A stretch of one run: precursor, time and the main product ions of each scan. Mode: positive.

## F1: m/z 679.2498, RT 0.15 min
> 33 %: 337.1050	365.1355. 8–33 %: 338.1067	366.1378. ≤ 8 %: 367.1421.

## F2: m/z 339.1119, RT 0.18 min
> 33 %: 337.1045. 8–33 %: 105.0345	163.0756. ≤ 8 %: 197.0127	339.1133.

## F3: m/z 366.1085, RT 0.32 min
> 33 %: 203.0526	347.0949	366.1095. 8–33 %: 317.0830	348.0994. ≤ 8 %: 185.0417	204.0555	305.0850	349.0982.

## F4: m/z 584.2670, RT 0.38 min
> 33 %: 338.1707	368.1819. 8–33 %: 147.0762	164.1070	196.1327	201.0868	225.0865	260.1605	333.1444	339.1673	350.1707	369.1833	386.1923	548.2447. ≤ 8 %: 130.0499	178.1221	186.0768	194.1178	197.1369	208.0601	209.1272	212.1271	221.1283	230.1381	244.1413	255.0966	261.1450	321.1446	340.1617	351.1589	387.1848	404.2031	405.1911	549.2393	566.2574	584.2694.

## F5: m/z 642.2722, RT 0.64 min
> 33 %: 396.1768. 8–33 %: 164.1063	196.1327	229.1189	230.1362	279.1342	283.0921	307.1272	397.1787	408.1761	426.1870	444.1951	462.2089. ≤ 8 %: 86.0972	194.1177	205.0818	221.1308	280.1353	284.0939	308.1338	310.1388	313.1013	318.1657	319.1259	328.1487	337.1375	373.1588	378.1635	392.1916	398.1858	409.1823	427.1899	428.1924	463.2111	606.2512	624.2629.

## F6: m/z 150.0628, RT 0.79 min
> 33 %: 95.0497	105.0349. 8–33 %: 77.0406. ≤ 8 %: 96.0552	106.0350.

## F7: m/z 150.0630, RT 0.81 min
> 33 %: 105.0359. 8–33 %: 77.0399	95.0494	106.0398. ≤ 8 %: 96.0542.

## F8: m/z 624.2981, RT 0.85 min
> 33 %: 622.0292. 8–33 %: 378.2025	540.0062. ≤ 8 %: 230.1380	379.2059	392.1923	393.9702	475.9937	477.9895	558.0157	588.2776.

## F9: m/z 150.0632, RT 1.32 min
> 33 %: 105.0359. 8–33 %: 77.0401	95.0500	106.0391. ≤ 8 %: 78.0417.

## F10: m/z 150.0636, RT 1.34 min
> 33 %: 95.0497	105.0352. 8–33 %: 77.0408	106.0390. ≤ 8 %: 96.0522.

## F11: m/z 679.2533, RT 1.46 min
> 33 %: 337.1046	365.1363. 8–33 %: 277.1917	338.1085	366.1394	438.2248	468.2333. ≤ 8 %: 164.1075	196.1356	230.1376	305.1876	307.1985	325.1400	325.2176	335.1986	420.2142	450.2238	486.2487	504.2590.

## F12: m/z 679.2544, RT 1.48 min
> 33 %: 337.1053	365.1359. 8–33 %: 277.1906	338.1073	366.1404	438.2237	468.2348. ≤ 8 %: 164.1079	196.1342	230.1386	247.1252	305.1881	307.2013	325.1430	335.1979	367.1417	392.1886	450.2271	486.2484	504.2598	666.3145.

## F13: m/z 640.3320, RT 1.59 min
> 33 %: 277.1916	394.2341. 8–33 %: 164.1073	196.1331	230.1389	278.1946	281.1513	305.1869	307.2024	335.1965	395.2385	406.2338	424.2451	425.2491. ≤ 8 %: 86.0977	144.0827	194.1169	199.1813	212.1263	217.0970	227.1770	279.2058	289.1922	306.1905	308.2078	311.1588	316.2243	317.1898	325.2144	337.1082	343.2243	392.1949	442.2537	460.2642	505.2820	622.3163.

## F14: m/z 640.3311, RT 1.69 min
> 33 %: 277.1918	394.2349	424.2451. 8–33 %: 164.1074	194.1178	196.1333	230.1388	278.1952	281.1507	305.1862	307.2016	325.2127	335.1975	395.2384	406.2346	425.2478. ≤ 8 %: 199.1811	212.1282	227.1750	279.2057	289.1917	306.1902	308.2036	311.1623	316.2241	317.1876	326.2106	343.2243	371.2164	392.1924	396.2392	407.2383	442.2570	460.2662	487.2649	622.3193.

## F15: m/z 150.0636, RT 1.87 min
> 33 %: 105.0353. 8–33 %: 77.0409	95.0499. ≤ 8 %: 78.0438	106.0450	107.0441.

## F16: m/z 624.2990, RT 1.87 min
> 33 %: 622.0311. 8–33 %: 540.0078. ≤ 8 %: 393.9710	477.9909	558.0186.

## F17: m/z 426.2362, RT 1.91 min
> 33 %: 125.1074	153.1026	155.1177	181.0978	183.1132. 8–33 %: 133.0621	169.1339	182.1001. ≤ 8 %: 84.0784	86.0981	87.0534	96.0832	98.0972	108.0816	123.0440	126.1120	127.1249	135.0812	139.0382	154.1063	157.1004	159.0800	175.0765	175.1133	180.9892	187.1122	197.1295	229.1227	230.1386	246.1454	247.1342	265.1438	266.1458.

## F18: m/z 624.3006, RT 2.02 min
> 33 %: 622.0316. 8–33 %: 540.0079. ≤ 8 %: 235.1449	263.1398	378.2032	393.9716	475.9950	477.9912	558.0186.

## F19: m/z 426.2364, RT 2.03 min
> 33 %: 125.1075	153.1029	181.0981. 8–33 %: 182.1012	183.1139	203.1066	265.1435. ≤ 8 %: 105.0349	126.1124	133.0628	137.0597	139.0417	145.0657	147.0810	154.1050	155.1167	159.0822	159.1162	161.0974	162.9781	171.0744	175.1115	180.9899	187.1113	199.1107	201.1285	216.1188	217.1234	229.1211	230.1270	247.1175	247.1382	266.1467	343.1655.

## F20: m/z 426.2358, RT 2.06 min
> 33 %: 125.1086	153.1025	181.0978. 8–33 %: 155.1187	175.0777	180.9908	182.1012	216.1234	247.1291	265.1454. ≤ 8 %: 126.1093	133.0547	137.1000	149.0633	150.0904	152.9953	165.0893	173.0939	179.1207	187.1109	191.1189	211.1108	217.1226	343.1659.

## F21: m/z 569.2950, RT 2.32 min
> 33 %: 323.1979. 8–33 %: 164.1074	196.1334	245.1867	324.2007	353.2093	371.2196. ≤ 8 %: 86.0977	186.1130	210.1128	212.1283	217.1188	230.1388	251.1266	277.1927	325.2076	354.2104	372.2218	389.2294	392.1938	533.2731	551.2834.

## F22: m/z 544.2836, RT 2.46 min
> 33 %: 213.1240	337.1065. 8–33 %: 86.0979	116.0724	191.0877	214.1270	219.0806	233.0786	268.1675	300.1562	332.1651	338.1089. ≤ 8 %: 70.0668	127.0853	133.0621	155.0813	156.0808	204.0414	211.1077	220.0854	229.1174	240.1366	240.1715	241.1368	246.1447	249.1146	258.0457	269.1681	301.1613	304.1730	331.1223	333.1698	377.1898	378.1859	379.1938	381.1284.

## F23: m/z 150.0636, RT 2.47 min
> 33 %: 105.0351. 8–33 %: 77.0397	95.0500. ≤ 8 %: 78.0442	96.0524	106.0381	107.0503	150.0655.

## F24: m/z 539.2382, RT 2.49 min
> 33 %: 218.0938	377.1833. 8–33 %: 213.1243	331.1792	337.1055	359.1725	378.1871. ≤ 8 %: 86.0965	116.0709	141.1026	159.0923	185.0815	190.0956	191.0869	202.0956	219.0935	225.1126	231.0807	246.0874	251.1276	252.1358	268.1649	272.1804	303.1891	332.1674	360.1766	379.1960	539.2350.

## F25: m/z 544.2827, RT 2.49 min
> 33 %: 213.1245	229.1204	337.1067. 8–33 %: 86.0984	133.0610	191.0852	201.1249	214.1287	219.0806	233.0793	268.1664	300.1584	332.1656	338.1108	385.2492. ≤ 8 %: 70.0678	99.0559	116.0702	155.0813	157.1340	185.1271	187.0717	240.1348	240.1722	245.1163	246.1461	250.1571	255.1364	258.0474	269.1656	272.1599	301.1504	304.1672	333.1708	334.1669	381.1247.

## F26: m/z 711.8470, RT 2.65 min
> 33 %: 302.1368	588.7988	589.2991	603.8036	604.3042. 8–33 %: 129.1037	182.1196	199.1091	227.1049	279.1349	303.1403	307.1289	319.1271	337.1428	436.1749	466.1855	500.2402	589.8026	594.7979	604.8032	612.8096	621.8135	622.3165	628.3350	703.3432. ≤ 8 %: 150.0924	180.1030	201.1230	216.1254	229.1195	358.1631	448.1741	549.2612	551.2797	590.3030	613.3159.

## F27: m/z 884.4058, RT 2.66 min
> 33 %: 217.1192	452.2055. 8–33 %: 218.1219	295.0952	309.1104	330.2047	339.1205	375.1426	408.1790	422.1945	453.2098	638.3074	650.2812	668.3188	669.3200	866.3962	884.4038. ≤ 8 %: 231.0981	311.1268	313.1043	331.2073	340.1241	357.1323	378.1680	423.1976	424.2071	470.2176	488.2278	537.2034	560.2963	624.2905	632.2720	639.3112	651.2869	704.3438	867.3948.

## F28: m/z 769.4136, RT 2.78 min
> 33 %: 277.1926	305.1879	307.2037	335.1988	523.3166	553.3280	554.3303. 8–33 %: 196.1347	219.1354	227.1768	230.1400	289.1929	306.1913	308.2065	317.1881	325.2144	336.2020	343.2248	353.2091	371.2205	392.1936	404.2576	416.2583	434.2680	445.3050	487.2690	524.3196	535.3177	536.3200	589.3497	751.4043	769.4151. ≤ 8 %: 199.1820	278.1958	405.2597	435.2709.

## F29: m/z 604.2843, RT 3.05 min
> 33 %: 357.1837. 8–33 %: 120.0816	198.0927	230.1189	279.1723	358.1870	369.1839	387.1943	405.2055	423.2168. ≤ 8 %: 207.0901	210.1138	228.1033	231.1228	246.1140	264.1248	280.1762	311.1776	339.1727	359.1929	370.1878	388.1980	406.2080	424.2194	567.2599	568.2636	585.2701.

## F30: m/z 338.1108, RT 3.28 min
> 33 %: 132.0829	178.0873	249.1133. 8–33 %: 98.9772	105.0363	105.0723	110.9759	116.9854	120.0828	128.9850	133.0819	147.0008	149.0627	150.0934	151.0405	158.9969	159.0811	167.0713	179.0928	181.0510	187.0784	189.0918	204.0796	219.1033	224.0742	247.0540	271.0538	283.0524	321.1672	338.1096. ≤ 8 %: 86.0994	131.0873	161.0587	189.0080	232.0270	304.1873.

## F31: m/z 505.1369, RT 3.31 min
> 33 %: 505.1359. 8–33 %: 181.0509	248.1529	249.1107	265.1425	267.1577	307.1544. ≤ 8 %: 86.0990	121.1011	127.0415	128.1089	133.1021	137.0620	137.0979	144.0865	151.0475	162.0298	163.0376	182.0533	191.1462	209.1571	213.1266	230.1384	231.1472	245.1030	249.1508	261.1155	263.0838	265.1077	266.1460	291.0412	297.1675	301.0988	319.1066	365.0912	495.1585.

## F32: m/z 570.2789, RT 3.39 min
> 33 %: 213.1252. 8–33 %: 128.1085	211.0979	214.1290	215.1409	243.1358	245.0974	249.1132	267.1597	325.2011	408.2177. ≤ 8 %: 86.0982	116.0723	129.1103	137.0597	146.0641	166.0895	167.0732	181.0508	193.0871	197.1304	207.1177	217.1028	225.1245	227.0874	253.1202	268.1614	277.1221	295.1306	301.1363	323.1496	323.1988	325.1653	326.2058	329.1297	409.2197.

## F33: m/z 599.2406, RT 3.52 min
> 33 %: 263.0827	415.1686. 8–33 %: 181.0508	245.0722. ≤ 8 %: 205.0891	227.0602	260.1274	264.0861	281.0945	416.1722	433.1775.

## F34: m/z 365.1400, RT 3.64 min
> 33 %: 363.1943	365.1403. 8–33 %: 86.0977	95.0879	137.0602	159.1166	167.0728	195.1208	251.1239	255.0892	301.0942	345.1782	349.2031	363.1487.

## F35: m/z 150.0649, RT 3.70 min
> 33 %: 105.0365. 8–33 %: 77.0410	95.0510. ≤ 8 %: 106.0400.

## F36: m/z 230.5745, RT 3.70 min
> 33 %: 105.0358	149.0620	197.0145	215.0251. 8–33 %: 77.0414	95.0508	106.0392	150.0650	160.9934	179.0043. ≤ 8 %: 100.9937	117.0020	119.0043	137.0134	145.0193	161.9963	163.0305	180.0085	181.0419	198.0180	216.0290.

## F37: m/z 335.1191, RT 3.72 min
> 33 %: 105.0355	197.0146	215.0250	230.0728	267.0571	285.0677. 8–33 %: 145.0192	149.0614	160.9930	163.0296	179.0036	181.0405	207.0562	225.0670. ≤ 8 %: 95.0508	106.0389	150.0658	198.0183	216.0287	231.0747	232.0707	233.0350	249.0460	268.0593	286.0709.

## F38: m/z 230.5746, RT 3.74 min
> 33 %: 105.0357	149.0612	197.0144	215.0250. 8–33 %: 95.0507	106.0387	160.9938	179.0041. ≤ 8 %: 77.0410	100.9929	117.0030	119.0029	145.0193	150.0649	163.0297	180.0071	181.0400	198.0176	216.0290.

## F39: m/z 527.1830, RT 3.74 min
> 33 %: 181.0516. 8–33 %: 153.0565	182.0548	185.0828. ≤ 8 %: 140.0486	154.0632	155.0718	186.0864	199.0624	325.0959	343.1071.

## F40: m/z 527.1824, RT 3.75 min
> 33 %: 181.0515. 8–33 %: 153.0564	182.0549	185.0828. ≤ 8 %: 140.0486	154.0634	155.0718	186.0860	199.0626	325.0948.

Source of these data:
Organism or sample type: Homo sapiens
Acquired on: maXis
Preparation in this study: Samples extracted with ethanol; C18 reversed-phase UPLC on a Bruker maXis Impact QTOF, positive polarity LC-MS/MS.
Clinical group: healthy late preterm infant
Method: C18 RP-UPLC maXis Impact positive mode
Material: feces
Accession: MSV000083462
